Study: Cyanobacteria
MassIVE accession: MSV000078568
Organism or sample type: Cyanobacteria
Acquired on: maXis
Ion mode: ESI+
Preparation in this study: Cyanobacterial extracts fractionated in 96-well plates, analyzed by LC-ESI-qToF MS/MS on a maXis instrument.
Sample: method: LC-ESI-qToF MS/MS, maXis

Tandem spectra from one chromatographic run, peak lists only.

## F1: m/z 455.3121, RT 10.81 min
intense	455.314
faint	453.221, 320.855, 184.900, 329.167, 321.873, 319.215, 387.875, 453.519, 127.930, 252.870, 386.891, 412.319, 189.160, 252.273, 419.226, 452.477, 212.025

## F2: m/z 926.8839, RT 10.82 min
intense	494.564
moderate	495.565, 226.952, 508.579, 923.722, 923.013, 859.538
faint	401.939, 438.511, 494.704, 242.922, 362.917, 337.377, 373.142, 922.007, 456.306, 754.739, 512.979

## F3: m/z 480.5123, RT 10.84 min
intense	480.514
moderate	441.294
faint	256.264, 228.232, 257.269, 208.204, 229.242, 284.297, 343.148, 232.126, 478.331, 276.823, 428.420, 442.312, 367.767, 230.232, 207.930, 149.021

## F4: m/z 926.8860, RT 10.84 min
intense	494.565
moderate	495.568, 496.572
faint	226.953, 508.578, 362.923, 158.962, 265.965, 430.923, 859.531, 294.944, 923.016, 522.598, 923.631, 442.281, 509.588, 728.797, 364.075

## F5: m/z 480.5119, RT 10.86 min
intense	480.515
moderate	441.296, 256.262
faint	442.302, 228.233, 284.299, 478.235, 433.323, 218.143, 211.038, 461.300, 478.296, 331.996, 149.025, 242.250, 449.421, 293.168, 328.199

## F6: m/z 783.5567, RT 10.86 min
intense	783.562
moderate	226.950, 541.336, 781.558, 285.135, 542.330, 329.157, 555.359, 301.123, 425.279, 765.532, 355.280, 781.524, 401.178, 611.408, 257.105, 227.955, 381.263

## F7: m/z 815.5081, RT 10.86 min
intense	815.518
moderate	226.953, 388.855, 812.601, 540.873, 813.452, 430.918, 675.940, 333.143, 596.272, 158.962
faint	413.241, 456.302, 509.807, 676.882, 503.316, 544.062, 597.945

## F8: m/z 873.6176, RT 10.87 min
intense	441.296, 438.504, 439.505, 455.313
moderate	226.951, 456.313, 442.305, 158.964, 265.961, 566.894, 605.889, 362.925, 499.937, 469.926, 673.873, 330.182, 871.477
faint	440.502

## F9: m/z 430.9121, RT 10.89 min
intense	226.950
moderate	149.020, 429.321, 227.952
faint	90.975, 158.966, 294.939, 362.931, 429.161, 119.086, 428.247, 129.987, 89.070, 264.147, 150.846, 251.121, 141.163, 169.068

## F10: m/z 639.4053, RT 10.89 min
intense	639.403
moderate	569.314
faint	637.378, 573.281, 226.950, 535.738, 378.845, 227.948, 566.890, 284.848, 431.941, 635.895, 201.043, 216.093, 269.998, 262.126, 310.913, 322.105

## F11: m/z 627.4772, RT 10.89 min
intense	627.479
moderate	624.371, 226.947, 129.989, 200.950, 331.876, 455.309, 624.656, 283.261, 294.942, 158.962, 491.928, 625.391, 252.868, 595.382, 625.927, 150.129, 625.454

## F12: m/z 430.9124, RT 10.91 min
intense	226.951
moderate	429.316, 149.022, 158.964, 294.935
faint	207.139, 429.174, 320.865, 371.156, 398.247, 428.209, 429.211, 428.258, 127.148, 303.077, 227.954, 305.115, 341.793

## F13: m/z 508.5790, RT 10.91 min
intense	508.581
moderate	490.457, 346.789, 441.291, 236.242
faint	506.528, 208.201, 437.236, 232.141, 327.197, 226.944, 434.227, 505.246, 240.268, 367.206, 442.860, 439.141, 211.151

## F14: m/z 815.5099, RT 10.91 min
intense	815.510
moderate	694.339, 811.583, 812.579, 634.306, 386.237, 267.958, 158.965, 695.359, 438.512, 320.232, 129.984, 547.898, 572.386, 252.877, 452.527, 514.860
faint	251.083

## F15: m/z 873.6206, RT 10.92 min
intense	438.500, 441.293, 226.953
moderate	455.310, 439.504, 442.298, 456.309, 430.911, 265.965, 593.266
faint	158.964, 315.155, 533.253, 531.315, 870.602, 362.926, 270.986, 397.215

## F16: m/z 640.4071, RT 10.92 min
intense	640.406
moderate	437.155, 371.168, 637.359, 638.402, 440.949, 333.960, 214.219, 301.218, 243.935, 477.225, 610.295, 463.297, 527.871, 212.892, 226.958, 253.111, 505.295

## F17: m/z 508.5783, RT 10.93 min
intense	508.581
moderate	441.295, 237.244, 490.459, 236.239
faint	155.145, 208.208, 109.101, 442.294, 506.560, 437.215, 213.186, 219.215, 238.913, 304.973, 333.296, 437.242, 229.065

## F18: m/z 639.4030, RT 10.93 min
intense	639.404
moderate	265.963, 226.952, 401.937
faint	569.310, 636.388, 431.932, 637.393, 283.255, 477.400, 502.406, 200.950, 162.126, 364.934, 158.966, 122.085, 202.967, 356.358

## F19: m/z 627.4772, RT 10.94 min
intense	627.480
moderate	158.969, 624.375, 226.951, 118.921, 625.924, 625.664
faint	271.154, 150.129, 489.777, 214.181, 209.045, 147.115, 253.185, 339.226, 623.402, 625.384, 338.146

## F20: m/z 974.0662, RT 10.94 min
intense	494.566
moderate	226.951, 495.567, 496.565, 362.927, 265.965, 838.838, 430.912
faint	566.891, 498.899, 702.859, 708.185, 366.948, 498.963, 839.854, 431.906, 896.769, 840.841

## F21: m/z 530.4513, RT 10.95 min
intense	530.455
moderate	226.951, 158.963, 455.309, 528.401, 316.802
faint	362.931, 210.111, 393.931, 482.566, 200.192, 459.278, 305.164, 442.905, 528.546, 526.295, 216.925, 469.790

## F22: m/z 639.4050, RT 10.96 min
intense	639.407
moderate	569.314, 637.404
faint	265.962, 252.840, 553.302, 570.315, 374.890, 620.658, 129.989, 401.934, 217.110, 461.676, 607.885, 226.949, 258.280, 637.905, 227.084

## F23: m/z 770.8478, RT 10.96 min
intense	226.951
moderate	634.876, 430.915, 768.566, 767.558, 362.928, 498.901, 702.870, 770.838, 158.962, 265.956, 294.937, 227.958, 567.877, 703.938, 759.810, 557.759, 566.886

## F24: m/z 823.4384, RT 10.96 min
intense	823.440, 535.269
moderate	536.274, 226.952, 534.248, 537.272, 462.237, 158.959, 821.576, 494.567, 820.560, 411.241
faint	634.867, 385.339, 633.439, 200.992, 608.013, 309.967

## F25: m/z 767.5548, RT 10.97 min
intense	226.951, 767.565
moderate	430.912, 498.896, 634.875, 158.965, 631.832, 362.924, 701.398, 749.507, 339.886, 566.887, 702.868, 161.882, 765.542, 469.919, 291.884
faint	144.927

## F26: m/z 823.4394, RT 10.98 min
intense	823.444
moderate	535.270, 226.950, 536.271, 151.074
faint	494.575, 270.977, 265.965, 306.894, 430.916, 455.311, 294.943, 498.894, 770.856, 437.177, 796.461, 786.540, 152.079

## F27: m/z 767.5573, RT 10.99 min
intense	226.950, 767.564
moderate	430.912, 498.906, 129.989, 566.883, 151.089, 765.543, 735.011, 149.094, 428.721, 255.944, 281.078, 158.964, 243.087, 480.523, 265.968, 564.430

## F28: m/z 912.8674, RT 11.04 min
intense	494.565
moderate	495.567, 438.502, 226.954
faint	430.912, 496.572, 336.917, 391.773, 440.262, 909.628, 537.213, 532.252, 854.550, 338.025, 312.002, 638.795, 269.074, 845.615

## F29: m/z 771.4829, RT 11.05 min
intense	771.489, 226.951
moderate	430.914, 362.930, 634.863, 294.931, 769.600, 158.965, 566.895, 498.899, 769.462
faint	349.296, 296.973, 184.887, 268.291, 431.913, 639.002, 689.335

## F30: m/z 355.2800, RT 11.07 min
intense	355.282
faint	187.055, 353.261, 292.180, 305.150, 181.016, 239.147, 352.359, 309.109, 353.160, 295.223, 353.778, 226.954

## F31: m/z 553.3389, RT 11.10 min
intense	497.279, 551.357
moderate	498.284
faint	550.631, 551.830, 441.213, 551.631, 499.291, 442.218, 226.957, 288.153, 256.269, 183.106, 314.846, 511.404, 82.025, 551.467, 326.382

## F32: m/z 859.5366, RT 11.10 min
intense	859.536
moderate	226.949, 441.298, 158.962, 495.570, 438.492, 439.507, 522.602, 586.829, 592.808, 857.839, 455.272, 825.052
faint	327.224, 425.288, 488.884, 443.292, 242.855

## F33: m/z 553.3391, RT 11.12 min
intense	497.279
moderate	551.357, 498.283, 550.625, 551.629, 499.291
faint	551.827, 123.119, 368.727, 482.256, 265.962, 465.233, 189.092, 216.920, 492.543, 549.816, 254.286, 418.795

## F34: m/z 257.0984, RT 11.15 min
intense	257.100
faint	240.274, 221.140, 151.113, 191.155, 215.213

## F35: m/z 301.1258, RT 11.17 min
intense	301.123
moderate	184.886, 299.220
faint	299.149, 184.911, 223.990, 284.190, 299.182, 172.097, 163.001, 252.879, 256.116, 258.274

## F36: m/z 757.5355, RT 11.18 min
intense	757.540
moderate	755.453, 226.955
faint	419.271, 265.962, 588.265, 544.043, 197.977, 599.484, 342.338, 504.321, 107.969, 309.189, 200.961, 378.195, 550.743, 662.041, 659.651

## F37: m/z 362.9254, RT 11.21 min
intense	226.950, 158.964
moderate	361.145, 361.239
faint	201.096, 172.117, 247.191, 163.052, 227.954, 90.977, 197.967, 302.302, 129.986, 320.856, 256.195, 265.086, 361.383, 156.982

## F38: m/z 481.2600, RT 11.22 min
intense	481.258
moderate	441.297
faint	478.284, 442.301, 209.114, 155.073, 127.146, 283.258, 241.266, 281.141, 439.464, 358.088, 416.179, 256.297, 309.210, 205.107, 443.399, 201.195

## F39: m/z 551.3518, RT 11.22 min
intense	551.354
moderate	481.262, 298.341, 521.580, 549.336, 197.987, 548.352, 240.265, 425.225, 270.315, 162.937, 548.318, 549.576
faint	264.234, 464.528, 171.062, 549.507, 122.096

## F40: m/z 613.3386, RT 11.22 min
intense	613.339
moderate	355.074, 266.999, 611.422, 149.043, 611.233, 481.273, 282.314, 415.039, 356.073, 610.628
faint	372.358, 375.159, 147.066, 357.065, 191.155, 610.183, 610.689

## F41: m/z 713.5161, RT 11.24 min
intense	713.516
moderate	711.427
faint	226.952, 145.111, 217.106, 377.092, 710.411, 195.099, 440.971, 234.198, 242.938, 577.473, 625.316, 122.111, 279.116, 439.155, 513.337, 709.969

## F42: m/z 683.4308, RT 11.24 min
intense	683.433
faint	226.953, 681.538, 158.960, 184.903, 592.830, 680.428, 147.072, 281.048, 547.823, 267.001, 298.820, 617.515, 329.307, 342.017, 393.211, 447.902, 311.299

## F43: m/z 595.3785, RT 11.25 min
intense	595.378
moderate	226.950, 388.853
faint	527.295, 530.451, 525.291, 430.903, 320.860, 593.481, 73.912, 508.292, 367.195, 593.422, 282.307, 547.269, 389.035, 483.200, 592.571

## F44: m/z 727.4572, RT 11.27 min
intense	727.457
moderate	226.954, 524.827, 685.426, 535.266
faint	536.278, 211.950, 658.366, 252.879, 725.585, 479.296, 655.414, 724.397, 217.197, 308.989, 388.835, 295.154, 158.963

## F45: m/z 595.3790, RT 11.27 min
intense	595.380
moderate	525.287, 226.952, 593.451, 158.964, 254.283, 529.321, 252.880
faint	320.862, 156.070, 270.250, 592.753, 231.087, 527.368, 276.112, 346.804, 510.269, 184.887

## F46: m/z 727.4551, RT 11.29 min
intense	727.457
moderate	723.374, 725.393, 226.954
faint	725.529, 535.265, 685.441, 536.276, 657.366, 197.990, 252.879, 294.936, 724.409, 311.264, 144.049, 345.017, 526.971, 537.319

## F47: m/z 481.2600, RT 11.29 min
intense	481.259
moderate	441.297, 442.298
faint	438.463, 256.267, 435.427, 479.248, 281.930, 443.303, 244.134, 143.104, 278.083, 265.969, 352.790, 127.148, 129.987, 413.251, 242.247

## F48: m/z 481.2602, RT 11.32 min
intense	441.408
moderate	159.001, 481.262, 411.328, 210.168, 477.384, 209.092, 157.155, 345.285, 144.107, 439.395, 227.196, 228.289, 95.106, 271.226, 479.513, 266.022, 479.340

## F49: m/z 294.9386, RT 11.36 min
intense	227.062
moderate	159.042
faint	91.023, 194.211, 251.278, 160.049, 293.283, 279.279, 293.317, 228.129

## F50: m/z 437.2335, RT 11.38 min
intense	227.072, 392.692, 151.167, 367.397, 321.025, 346.977, 195.155, 305.114, 133.149, 389.044, 321.308, 200.204, 434.376, 254.996, 315.306, 184.976, 299.369, 435.348

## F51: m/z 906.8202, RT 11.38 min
intense	227.061
moderate	904.002, 905.011, 635.183, 494.800, 363.105, 703.203, 159.045, 431.120, 771.229, 567.164, 576.544
faint	885.972, 887.979, 295.082, 633.526, 231.090, 499.142

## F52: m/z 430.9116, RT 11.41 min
intense	227.061
moderate	159.040, 428.429, 228.063, 184.977
faint	321.029, 345.327, 428.494, 240.261, 397.928, 328.354, 162.130, 317.363, 428.933, 252.999, 397.432, 229.770, 345.176

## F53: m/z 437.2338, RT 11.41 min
intense	301.318, 374.462, 252.993, 434.973, 437.239, 309.052, 371.325, 184.977, 338.404, 321.016, 434.446, 254.005, 435.498, 395.094
moderate	435.388, 435.423

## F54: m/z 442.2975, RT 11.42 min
intense	439.716, 99.973, 305.117, 397.396, 399.440, 439.515, 371.410, 373.288, 295.338, 388.337, 167.183
moderate	370.363, 227.059, 347.332, 439.452, 440.454

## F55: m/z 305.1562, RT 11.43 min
intense	303.178, 303.250
moderate	303.213, 223.193, 287.135, 300.144, 276.195, 200.790

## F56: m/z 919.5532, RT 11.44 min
intense	591.403
moderate	559.373, 592.408, 227.006, 593.406, 677.462, 659.442, 531.368, 678.461, 476.376, 625.375, 545.387, 159.002, 431.027, 503.367, 456.442, 504.362, 266.024

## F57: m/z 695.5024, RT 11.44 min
intense	227.005, 693.642, 525.403
moderate	485.464, 284.981, 241.166, 673.388, 678.279, 407.229, 557.917, 420.987, 477.063, 369.263, 271.039, 567.502, 608.984, 243.102, 449.306

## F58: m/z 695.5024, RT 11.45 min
intense	695.506
faint	693.473, 226.951, 129.989, 362.923, 311.293, 532.477, 525.291, 421.503, 354.898, 563.739, 692.149, 488.863, 693.123, 422.882, 259.138, 353.052, 158.966

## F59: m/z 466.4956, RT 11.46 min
intense	466.496
moderate	463.285, 464.523, 265.959, 226.947, 463.778, 464.300, 256.266, 428.293, 381.162
faint	464.379, 187.056, 150.024, 232.994, 214.216, 158.961, 266.966, 275.114

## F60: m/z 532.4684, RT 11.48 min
intense	532.471, 226.951
moderate	529.315, 529.816
faint	362.926, 467.244, 529.397, 351.379, 398.082, 400.994, 530.387, 294.936, 453.773, 284.320, 393.888, 399.362, 529.224, 294.236

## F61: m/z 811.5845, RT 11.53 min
intense	226.953, 811.592, 265.961
moderate	362.928, 437.536, 437.153, 294.958, 177.125, 469.920, 809.568, 523.602, 258.108, 439.253, 129.987, 135.117, 569.363, 273.141, 301.155

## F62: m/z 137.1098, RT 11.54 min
intense	121.088, 137.111
moderate	120.080, 106.068, 107.080, 122.087, 134.094, 119.006, 108.078, 96.068

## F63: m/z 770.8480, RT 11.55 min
intense	226.950
moderate	430.913, 362.927, 634.879, 498.905, 702.862, 566.889, 767.542, 158.962, 495.583, 295.948, 608.887, 431.917, 469.922
faint	702.411, 499.901, 537.925, 133.087

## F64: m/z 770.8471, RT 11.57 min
intense	226.950
moderate	362.923, 430.912, 634.874, 702.857, 498.902, 566.883, 767.545
faint	768.563, 766.546, 158.962, 701.378, 227.954, 265.962, 363.921, 440.817, 230.002, 159.978

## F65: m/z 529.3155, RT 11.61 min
intense	226.951, 529.312
moderate	526.554, 527.560, 526.291, 312.331, 305.160, 340.354, 527.375, 362.927, 158.964, 294.936, 527.424, 527.294, 526.660, 108.085, 518.838, 324.363

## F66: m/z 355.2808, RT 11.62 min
intense	355.281
faint	309.203, 158.963, 285.070, 352.281, 187.060, 173.077, 353.176, 353.255

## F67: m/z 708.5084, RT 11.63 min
intense	663.452, 495.265, 708.512
moderate	551.326, 664.452, 226.953, 552.333, 496.271, 439.199, 608.393, 383.137, 607.391, 553.326
faint	226.194, 552.497, 665.451, 638.925, 673.230

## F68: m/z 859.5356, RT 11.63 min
intense	859.541
moderate	226.948, 441.300, 221.972, 294.934, 259.875, 401.846, 430.916, 692.840, 129.987, 411.301, 809.800, 301.175, 659.365
faint	265.970, 592.889, 642.335, 496.556

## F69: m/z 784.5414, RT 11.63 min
intense	122.096
moderate	226.953, 107.074, 495.261
faint	430.908, 782.531, 125.105, 708.957, 148.997, 784.546, 99.883, 734.800, 124.092, 406.897, 431.939, 494.566, 498.894, 695.645

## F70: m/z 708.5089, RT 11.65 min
intense	495.266, 708.508, 663.453, 551.327
moderate	439.202, 664.454, 496.268, 607.390, 440.206, 552.330, 665.456
faint	497.270, 383.141, 608.391, 553.332, 441.208, 609.391, 554.337

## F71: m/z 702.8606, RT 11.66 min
intense	226.951, 430.913, 551.327
moderate	158.963, 663.456, 495.270, 498.896, 439.213, 227.956, 566.893, 362.924, 607.369, 309.126, 607.407, 337.271, 634.875, 700.611, 700.703

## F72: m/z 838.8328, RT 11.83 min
intense	226.952
moderate	702.859, 362.920, 566.887, 158.965, 430.912, 634.875, 173.078, 770.850, 772.498
faint	703.853, 282.943, 692.851, 527.287, 294.937, 771.485, 228.956, 431.230

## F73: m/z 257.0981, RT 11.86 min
intense	257.097
faint	238.255, 90.979, 255.190, 255.128, 185.044, 173.098

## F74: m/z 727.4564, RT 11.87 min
intense	727.463
moderate	685.436, 686.440, 687.444
faint	226.951, 252.876, 250.957, 320.870, 725.781, 464.019, 389.052, 628.885, 443.329, 725.581, 725.621, 723.923, 138.092, 200.956
